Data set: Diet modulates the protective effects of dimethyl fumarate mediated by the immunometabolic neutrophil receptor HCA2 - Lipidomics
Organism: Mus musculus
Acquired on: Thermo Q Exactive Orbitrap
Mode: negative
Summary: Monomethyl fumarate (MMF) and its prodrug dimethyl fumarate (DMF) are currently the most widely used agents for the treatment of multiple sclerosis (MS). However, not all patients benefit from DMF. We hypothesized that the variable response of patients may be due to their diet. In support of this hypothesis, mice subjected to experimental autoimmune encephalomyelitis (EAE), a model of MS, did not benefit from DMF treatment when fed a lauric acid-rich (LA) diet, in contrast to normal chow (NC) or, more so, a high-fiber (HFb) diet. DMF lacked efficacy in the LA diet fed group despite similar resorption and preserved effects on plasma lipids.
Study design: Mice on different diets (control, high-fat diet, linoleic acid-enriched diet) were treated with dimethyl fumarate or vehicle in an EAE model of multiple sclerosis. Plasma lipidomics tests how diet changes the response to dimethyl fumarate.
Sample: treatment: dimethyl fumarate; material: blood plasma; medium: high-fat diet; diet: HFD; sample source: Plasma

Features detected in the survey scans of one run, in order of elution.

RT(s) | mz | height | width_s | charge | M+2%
468 | 2605.593 | 2.1e5 | 23 | - | -
468 | 2624.587 | 1.9e5 | 28 | - | -
472 | 771.519 | 8.2e5 | 20 | 1 | -
472 | 1650.093 | 5.3e5 | 17 | - | -
472 | 1682.051 | 5.2e5 | 11 | - | -
472 | 2521.588 | 4.8e5 | 17 | 1 | 60
472 | 703.540 | 4.7e5 | 14 | - | -
472 | 1740.030 | 4.7e5 | 17 | - | -
472 | 2513.611 | 2.6e5 | 24 | 1 | -
472 | 2543.599 | 2.1e5 | 17 | - | -
472 | 871.544 | 1.9e5 | 26 | - | -
472 | 2613.575 | 1.8e5 | 26 | - | -
472 | 1787.084 | 1.5e5 | 14 | - | -
472 | 2656.568 | 1.3e5 | 39 | - | -
472 | 2592.606 | 1.0e5 | 34 | - | -
475 | 1709.071 | 6.6e5 | 9 | 1 | -
475 | 2420.627 | 6.4e5 | 13 | 1 | 109
475 | 1700.109 | 6.0e5 | 20 | 1 | 60
475 | 2557.600 | 4.8e5 | 13 | 1 | 42
475 | 2488.603 | 3.7e5 | 24 | 1 | -
475 | 782.535 | 3.4e5 | 17 | - | -
475 | 2444.628 | 2.5e5 | 13 | 1 | -
475 | 2594.621 | 2.5e5 | 27 | - | -
475 | 2545.585 | 2.4e5 | 13 | 1 | 95
475 | 2500.617 | 2.2e5 | 37 | 1 | -
475 | 1880.061 | 1.7e5 | 37 | 1 | -
475 | 2365.655 | 1.7e5 | 21 | - | -
475 | 2618.610 | 1.6e5 | 40 | - | -
475 | 2580.598 | 1.3e5 | 31 | - | -
475 | 2531.625 | 1.3e5 | 17 | 1 | -
475 | 2568.601 | 1.3e5 | 40 | - | -
475 | 976.551 | 1.0e5 | 17 | - | -
478 | 2446.643 | 7.4e5 | 13 | 1 | -
478 | 2390.674 | 7.0e5 | 13 | - | -
478 | 1682.140 | 6.5e5 | 14 | - | -
478 | 816.531 | 6.1e5 | 13 | 1 | -
478 | 752.523 | 5.8e5 | 14 | - | -
478 | 2457.655 | 5.4e5 | 13 | - | -
478 | 2550.632 | 4.9e5 | 17 | 1 | -
478 | 2415.675 | 3.4e5 | 24 | - | -
478 | 2582.611 | 3.2e5 | 26 | 1 | -
478 | 1812.077 | 3.2e5 | 40 | 1 | 69
478 | 2470.633 | 3.0e5 | 24 | - | -
478 | 2539.629 | 2.7e5 | 17 | 1 | 50
478 | 1765.038 | 2.6e5 | 13 | - | -
478 | 908.564 | 2.6e5 | 17 | - | -
478 | 2483.651 | 2.6e5 | 28 | - | -
478 | 2585.611 | 2.3e5 | 26 | - | -
478 | 2433.639 | 1.7e5 | 35 | - | -
478 | 2505.628 | 1.7e5 | 24 | - | -
478 | 2473.649 | 1.6e5 | 16 | - | -
478 | 2650.588 | 1.6e5 | 17 | - | -
478 | 2570.601 | 1.5e5 | 23 | - | -
478 | 2640.588 | 1.5e5 | 21 | 1 | -
478 | 2633.595 | 1.5e5 | 28 | - | -
478 | 2625.598 | 1.5e5 | 26 | 1 | 80
478 | 1692.104 | 1.5e5 | 14 | - | -
478 | 2674.580 | 1.4e5 | 33 | 1 | -
478 | 2507.624 | 1.2e5 | 20 | - | -
478 | 2638.586 | 1.2e5 | 40 | - | -
478 | 2664.583 | 1.1e5 | 37 | - | -
481 | 1801.066 | 6.5e5 | 17 | 1 | 59
481 | 1689.095 | 5.8e5 | 17 | - | -
481 | 968.562 | 4.8e5 | 16 | 1 | -
481 | 2572.598 | 4.2e5 | 20 | 1 | 83
481 | 1869.054 | 3.4e5 | 17 | 1 | -
481 | 1757.080 | 3.3e5 | 14 | 1 | 50
481 | 1792.059 | 2.9e5 | 14 | - | -
481 | 1594.103 | 2.7e5 | 14 | 1 | -
481 | 2607.601 | 2.0e5 | 17 | 1 | -
481 | 1720.071 | 1.9e5 | 26 | - | -
481 | 1826.071 | 1.9e5 | 23 | - | -
481 | 2589.616 | 1.5e5 | 30 | - | -
481 | 1937.040 | 1.3e5 | 20 | - | -
481 | 2657.591 | 1.2e5 | 28 | - | -
481 | 2653.593 | 1.0e5 | 23 | - | -
485 | 1030.523 | 6.9e5 | 23 | 1 | 25
485 | 1616.080 | 5.7e5 | 26 | 1 | 24
485 | 823.598 | 4.6e5 | 17 | - | -
485 | 1087.497 | 4.6e5 | 16 | 1 | -
485 | 1098.511 | 3.2e5 | 26 | - | -
485 | 830.497 | 2.9e5 | 13 | - | -
485 | 1752.049 | 2.1e5 | 16 | - | -
485 | 1036.551 | 1.8e5 | 13 | - | -
485 | 1155.483 | 1.6e5 | 13 | - | -
485 | 315.041 | 1.0e5 | 33 | - | -
489 | 716.569 | 5.2e5 | 13 | - | -
489 | 293.176 | 2.1e5 | 89 | - | -
491 | 804.519 | 2.8e5 | 20 | - | -
491 | 2257.400 | 2.5e5 | 12 | - | -
491 | 805.523 | 2.3e5 | 20 | - | -
491 | 906.548 | 2.0e5 | 12 | - | -
495 | 909.551 | 6.9e5 | 12 | - | -
495 | 1004.507 | 6.6e5 | 12 | - | -
495 | 1650.095 | 4.3e5 | 12 | - | -
495 | 784.551 | 4.2e5 | 12 | 1 | -
495 | 1584.112 | 3.6e5 | 12 | - | -
495 | 860.578 | 3.3e5 | 13 | - | -
495 | 1684.060 | 3.1e5 | 29 | - | -
495 | 1652.098 | 2.9e5 | 12 | 1 | -
495 | 1627.078 | 2.0e5 | 12 | 1 | -
495 | 1570.108 | 1.7e5 | 16 | 1 | -
495 | 1786.071 | 1.6e5 | 16 | - | -
495 | 1721.075 | 1.5e5 | 16 | - | -
498 | 1544.090 | 3.3e5 | 20 | 1 | 47
498 | 1612.079 | 2.0e5 | 20 | - | -
498 | 882.547 | 1.5e5 | 30 | - | -
498 | 1788.074 | 1.2e5 | 16 | - | -
501 | 1674.095 | 6.8e5 | 13 | 1 | -
501 | 1794.099 | 5.7e5 | 30 | 1 | -
501 | 1594.098 | 4.3e5 | 10 | 1 | 57
501 | 2481.668 | 2.7e5 | 24 | - | -
501 | 988.544 | 2.2e5 | 33 | - | -
505 | 791.484 | 4.6e5 | 14 | - | -
505 | 770.509 | 3.8e5 | 20 | - | -
505 | 1529.127 | 3.6e5 | 14 | - | -
505 | 1620.116 | 3.6e5 | 18 | - | -
505 | 810.566 | 3.5e5 | 21 | - | -
505 | 602.483 | 2.8e5 | 43 | - | -
505 | 2335.680 | 2.6e5 | 14 | - | -
505 | 908.519 | 1.6e5 | 21 | - | -
507 | 557.457 | 8.6e5 | 32 | 1 | -
507 | 1689.100 | 7.7e5 | 21 | 1 | 59
507 | 1518.122 | 6.6e5 | 14 | 1 | -
507 | 2323.675 | 6.5e5 | 14 | 1 | -
507 | 2529.654 | 6.5e5 | 14 | 1 | -
507 | 2532.671 | 6.2e5 | 14 | 1 | -
507 | 2429.676 | 6.2e5 | 14 | 1 | -
507 | 688.493 | 6.0e5 | 14 | 1 | -
507 | 791.590 | 5.7e5 | 14 | 1 | -
507 | 2496.661 | 4.7e5 | 14 | 1 | 42
507 | 2598.647 | 4.3e5 | 14 | 1 | -
507 | 737.537 | 4.2e5 | 11 | - | -
507 | 760.556 | 4.1e5 | 14 | - | -
507 | 2494.649 | 3.4e5 | 14 | - | -
507 | 932.564 | 3.2e5 | 18 | 1 | -
507 | 1587.108 | 2.5e5 | 14 | - | -
507 | 1670.140 | 1.7e5 | 21 | 1 | -
507 | 1759.096 | 1.5e5 | 26 | - | -
507 | 764.556 | 1.3e5 | 18 | - | -
507 | 892.570 | 1.2e5 | 14 | - | -
507 | 1771.103 | 1.0e5 | 24 | - | -
511 | 690.509 | 7.8e5 | 17 | 1 | -
511 | 1647.126 | 6.4e5 | 14 | - | -
511 | 2453.680 | 5.2e5 | 18 | 1 | -
511 | 820.572 | 4.8e5 | 14 | - | -
511 | 2556.673 | 4.8e5 | 11 | - | -
511 | 2487.685 | 4.2e5 | 14 | 1 | -
511 | 867.549 | 3.7e5 | 24 | - | -
511 | 806.535 | 2.1e5 | 17 | - | -
511 | 2521.651 | 1.9e5 | 21 | - | -
511 | 2601.633 | 1.3e5 | 57 | - | -
515 | 890.592 | 5.4e5 | 14 | 1 | -
515 | 1819.105 | 3.9e5 | 21 | - | -
515 | 920.605 | 3.6e5 | 24 | - | -
515 | 1054.523 | 3.6e5 | 24 | 1 | -
515 | 866.547 | 2.4e5 | 24 | - | -
515 | 1715.112 | 2.4e5 | 21 | 1 | -
519 | 771.519 | 5.4e5 | 14 | - | -
519 | 839.562 | 5.3e5 | 14 | - | -
519 | 1013.555 | 4.3e5 | 10 | - | -
525 | 713.561 | 7.3e5 | 17 | - | -
525 | 1744.094 | 6.0e5 | 17 | - | -
525 | 1604.089 | 5.6e5 | 10 | 1 | -
525 | 962.535 | 5.0e5 | 14 | 1 | -
529 | 818.531 | 7.4e5 | 11 | - | -
529 | 1624.142 | 6.9e5 | 24 | - | -
529 | 765.519 | 4.9e5 | 14 | - | -
529 | 303.233 | 4.7e5 | 11 | - | -
529 | 265.859 | 4.0e5 | 11 | - | -
529 | 2434.666 | 4.0e5 | 24 | - | -
529 | 908.564 | 3.7e5 | 14 | - | -
529 | 1529.126 | 3.3e5 | 14 | - | -
533 | 746.514 | 4.6e5 | 14 | - | -
536 | 843.547 | 6.0e5 | 14 | - | -
536 | 2331.679 | 5.6e5 | 34 | - | -
536 | 1649.158 | 4.3e5 | 17 | - | -
539 | 2435.670 | 6.6e5 | 21 | 1 | -
543 | 803.154 | 6.5e5 | 14 | - | -
543 | 1551.101 | 5.1e5 | 14 | - | -
546 | 671.466 | 4.6e5 | 14 | - | -
546 | 390.032 | 4.3e5 | 14 | - | -
546 | 689.561 | 3.9e5 | 14 | - | -
546 | 884.566 | 3.0e5 | 24 | - | -
546 | 2335.675 | 2.7e5 | 27 | - | -
546 | 747.517 | 1.7e5 | 28 | - | -
549 | 859.534 | 7.7e5 | 17 | 1 | -
549 | 559.473 | 7.7e5 | 21 | 1 | -
549 | 343.994 | 6.8e5 | 20 | - | -
549 | 774.540 | 6.5e5 | 11 | - | -
549 | 819.549 | 6.1e5 | 24 | - | -
549 | 561.490 | 5.8e5 | 17 | - | -
549 | 832.544 | 5.8e5 | 11 | - | -
549 | 697.483 | 4.0e5 | 14 | - | -
549 | 810.528 | 3.4e5 | 24 | - | -
549 | 260.527 | 3.3e5 | 14 | - | -
549 | 260.415 | 2.7e5 | 17 | - | -
549 | 260.638 | 2.2e5 | 14 | - | -
553 | 2411.672 | 8.4e5 | 24 | 1 | -
553 | 1600.151 | 3.4e5 | 24 | 1 | -
